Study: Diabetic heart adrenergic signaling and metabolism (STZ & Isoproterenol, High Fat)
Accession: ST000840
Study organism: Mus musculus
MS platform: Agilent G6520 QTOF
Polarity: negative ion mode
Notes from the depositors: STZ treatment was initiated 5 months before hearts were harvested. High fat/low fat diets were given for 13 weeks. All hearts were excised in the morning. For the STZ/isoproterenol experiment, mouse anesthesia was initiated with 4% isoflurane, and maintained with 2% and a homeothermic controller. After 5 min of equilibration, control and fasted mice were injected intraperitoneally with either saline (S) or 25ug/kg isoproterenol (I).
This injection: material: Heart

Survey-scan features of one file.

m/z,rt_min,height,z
146.027,0.12,7.8e2,-
233.044,0.22,1.1e3,-
177.044,0.25,8.2e2,-
249.034,0.27,6.5e2,-
171.138,0.27,5.8e2,-
195.909,0.32,7.3e2,-
291.097,0.34,7.7e2,-
691.972,0.34,6.9e2,-
272.884,0.35,1.1e3,-
330.918,0.35,7.0e2,-
257.924,0.39,1.1e3,-
210.931,0.39,6.8e2,-
392.295,0.39,6.5e2,-
146.028,0.40,9.4e2,-
329.286,0.43,7.0e2,-
233.046,0.45,1.1e3,-
367.241,0.45,9.1e2,-
280.984,0.45,6.1e2,-
233.000,0.47,1.3e3,-
330.923,0.47,7.2e2,-
281.247,0.47,6.9e2,-
318.878,0.47,6.5e2,-
199.805,0.47,5.9e2,-
674.485,0.48,1.1e3,-
647.464,0.48,7.8e2,-
249.037,0.48,6.9e2,-
284.269,0.48,5.7e2,-
325.028,0.50,9.5e2,-
274.055,0.50,5.6e2,-
286.911,0.52,1.2e3,-
312.911,0.52,1.0e3,-
302.928,0.52,5.9e2,-
288.908,0.52,5.6e2,-
146.027,0.53,9.3e2,-
691.978,0.53,6.8e2,-
160.845,0.53,6.3e2,-
234.999,0.55,6.6e2,-
389.310,0.57,5.6e2,-
316.882,0.58,1.0e3,-
291.092,0.62,8.0e2,-
